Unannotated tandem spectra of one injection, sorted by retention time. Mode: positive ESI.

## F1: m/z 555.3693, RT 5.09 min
118.896  37, 133.084  52, 177.111  81, 185.153  1000, 186.156  185, 196.133  90, 289.146  36, 291.124  48, 325.178  55, 349.154  55, 355.668  37, 358.208  38, 423.270  37, 555.369  62

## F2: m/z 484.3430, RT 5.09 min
177.113  35, 185.154  1000, 186.158  211, 205.090  30, 278.100  30, 317.228  30, 347.201  31, 365.236  32, 373.081  35, 467.320  127, 468.329  75, 469.332  32, 481.312  69, 482.318  36

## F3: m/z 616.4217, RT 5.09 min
131.093  166, 139.075  122, 161.097  135, 165.091  124, 183.115  156, 185.151  1000, 186.157  304, 191.101  121, 195.136  155, 441.278  145, 456.293  213, 599.395  225, 614.398  217, 616.426  820

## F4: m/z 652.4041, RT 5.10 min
100.112  454, 162.112  224, 198.111  157, 292.189  183, 308.203  133, 333.706  481, 334.211  222, 439.303  136, 448.792  171, 449.287  222, 600.873  276, 636.400  243, 637.407  185, 652.407  1000

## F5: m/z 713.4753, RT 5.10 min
184.071  64, 375.212  63, 391.208  57, 402.226  59, 557.363  164, 558.377  67, 571.378  55, 572.381  56, 697.440  74, 709.432  137, 710.435  59, 710.542  59, 711.419  56, 713.480  1000

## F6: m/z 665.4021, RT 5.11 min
100.111  208, 162.113  352, 170.115  134, 292.192  245, 333.712  127, 343.222  178, 406.261  361, 459.318  163, 505.329  180, 514.842  211, 521.342  1000, 521.845  405, 663.400  422, 665.406  466

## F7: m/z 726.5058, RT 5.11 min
149.101  72, 292.197  88, 325.208  103, 341.128  77, 346.242  102, 359.217  141, 403.276  74, 437.164  74, 490.728  76, 496.157  106, 557.360  75, 563.302  75, 723.436  233, 726.512  1000

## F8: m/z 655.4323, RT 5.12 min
162.111  437, 335.220  217, 448.788  384, 449.290  241, 504.337  308, 504.845  244, 600.874  245, 601.379  280, 601.878  213, 636.905  208, 652.412  336, 652.903  239, 653.414  220, 655.435  1000

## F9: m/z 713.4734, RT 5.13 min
169.126  40, 227.163  45, 335.195  42, 357.198  44, 360.089  36, 377.231  54, 391.204  42, 441.292  37, 543.340  54, 557.364  130, 558.365  82, 683.431  75, 709.422  43, 713.479  1000

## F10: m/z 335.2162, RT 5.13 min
117.068  81, 139.110  69, 145.100  91, 155.094  68, 179.152  69, 185.134  65, 219.133  176, 243.183  68, 245.116  69, 255.174  73, 262.217  101, 311.124  79, 333.200  375, 335.218  1000

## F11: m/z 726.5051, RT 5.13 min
145.121  54, 150.052  73, 298.246  88, 335.213  56, 347.125  64, 377.176  55, 395.184  58, 445.252  81, 513.341  59, 571.382  80, 589.401  61, 667.431  70, 724.493  113, 726.511  1000

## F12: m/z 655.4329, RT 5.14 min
162.113  230, 308.193  215, 333.706  173, 448.787  190, 499.326  239, 504.339  296, 600.874  370, 601.379  176, 601.870  165, 636.893  179, 652.414  418, 652.912  172, 653.413  185, 655.435  1000

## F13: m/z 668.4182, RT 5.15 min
100.113  148, 292.188  250, 295.165  155, 295.196  156, 333.706  444, 334.212  208, 335.219  172, 406.260  292, 505.327  155, 513.340  245, 514.333  162, 521.342  708, 521.842  1000, 665.401  173

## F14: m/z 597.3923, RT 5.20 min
249.142  15, 325.194  38, 353.219  18, 367.252  15, 381.264  23, 383.241  64, 396.767  15, 425.291  23, 441.281  177, 442.279  72, 455.297  77, 565.369  28, 595.310  18, 597.397  1000

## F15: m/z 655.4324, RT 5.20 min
100.111  248, 162.112  319, 166.089  222, 292.189  224, 333.699  221, 448.788  596, 504.336  329, 504.841  314, 600.881  316, 601.379  485, 636.395  289, 652.409  302, 653.418  326, 655.437  1000

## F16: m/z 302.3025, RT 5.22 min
105.071  140, 107.087  112, 128.061  74, 133.101  112, 135.115  96, 145.100  145, 163.105  101, 170.103  76, 185.133  74, 229.193  103, 257.231  100, 282.240  300, 285.225  181, 302.305  1000

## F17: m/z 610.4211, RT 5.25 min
158.110  64, 173.133  61, 273.143  72, 277.195  78, 358.209  62, 387.246  87, 441.284  168, 455.299  265, 463.809  78, 464.309  63, 473.323  114, 607.385  99, 608.403  254, 610.429  1000

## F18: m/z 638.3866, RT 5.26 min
100.111  773, 137.092  454, 185.848  361, 221.146  397, 239.164  366, 278.180  366, 335.051  356, 345.241  448, 395.257  356, 428.281  433, 433.732  381, 586.866  629, 636.377  500, 638.389  1000

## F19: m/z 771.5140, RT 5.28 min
221.155  115, 325.229  90, 349.137  106, 353.194  85, 393.220  86, 495.219  93, 601.378  78, 609.809  84, 615.408  114, 630.421  81, 767.506  194, 768.500  131, 769.504  105, 771.524  1000

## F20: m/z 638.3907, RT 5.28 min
135.082  505, 137.099  516, 139.074  443, 182.028  370, 287.176  406, 327.190  359, 335.218  615, 459.310  365, 587.411  479, 623.437  365, 635.387  526, 636.340  469, 636.384  1000, 638.388  630

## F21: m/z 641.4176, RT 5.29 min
100.112  137, 162.112  196, 183.148  58, 184.074  57, 199.120  58, 209.092  77, 326.699  77, 334.212  66, 345.238  57, 497.335  60, 593.866  77, 630.396  56, 639.391  73, 641.422  1000

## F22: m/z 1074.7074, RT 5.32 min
186.111  235, 282.183  131, 285.181  130, 296.199  173, 395.267  183, 398.264  1000, 399.266  396, 564.375  396, 565.375  155, 566.377  120, 677.467  198, 693.453  133, 1072.693  116, 1074.712  216

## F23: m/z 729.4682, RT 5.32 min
325.215  169, 499.313  163, 527.344  111, 541.371  158, 557.362  231, 558.379  156, 571.386  197, 572.380  126, 589.387  222, 711.468  148, 712.470  119, 726.509  1000, 727.515  521, 729.474  750

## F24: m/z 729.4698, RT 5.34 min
325.213  70, 373.220  80, 445.254  86, 497.340  83, 522.788  89, 557.367  354, 571.381  345, 572.389  194, 589.380  136, 598.363  72, 711.464  122, 726.514  1000, 727.517  462, 729.476  502

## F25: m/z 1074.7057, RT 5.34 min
186.112  303, 296.198  139, 398.264  1000, 399.268  403, 400.267  121, 508.358  120, 564.374  474, 565.374  220, 677.456  197, 678.462  130, 693.460  203, 694.463  113, 905.618  113, 1074.712  219

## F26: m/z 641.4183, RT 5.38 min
100.111  29, 126.054  20, 156.103  33, 162.113  20, 166.087  18, 183.147  21, 198.116  26, 278.173  18, 326.696  23, 345.243  27, 593.872  21, 594.370  21, 609.390  21, 641.423  1000

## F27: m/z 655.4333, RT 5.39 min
100.114  56, 162.113  75, 441.279  46, 448.790  85, 499.323  125, 500.326  65, 504.335  94, 513.345  77, 600.878  98, 601.377  49, 636.896  51, 652.408  83, 652.916  61, 655.438  1000

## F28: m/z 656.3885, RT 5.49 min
100.111  599, 162.114  733, 166.087  368, 308.201  368, 345.240  413, 349.197  527, 601.874  446, 636.395  449, 637.399  521, 652.408  386, 652.917  719, 653.412  608, 653.905  419, 656.394  1000

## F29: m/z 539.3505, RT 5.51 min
121.068  81, 124.126  78, 155.068  97, 158.118  95, 186.113  332, 263.175  100, 267.113  78, 296.194  151, 325.163  350, 388.868  77, 395.265  126, 398.264  440, 399.268  117, 539.356  1000

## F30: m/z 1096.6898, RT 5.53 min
186.111  216, 211.154  89, 299.192  75, 398.278  59, 409.281  76, 412.281  379, 413.283  81, 522.775  71, 578.389  108, 715.431  80, 749.520  101, 1078.707  64, 1094.692  455, 1096.697  1000

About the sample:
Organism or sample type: Cyanobacteria
Instrument: maXis
Study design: A crude extract library of field-collected marine cyanobacteria from Panama and the Red Sea, profiled by LC-MS/MS for natural product discovery. Each run is a different field collection, with no designed comparison between groups.
Preparation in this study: Crude extracts of field-collected cyanobacteria analysed by LC-MS/MS on a Bruker maXis instrument.
Sample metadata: material: field-collected marine cyanobacteria crude extract; method: maXis LC-MS/MS
Dataset: Marine Cyanobacteria of Panamanian and Red Sea Origin
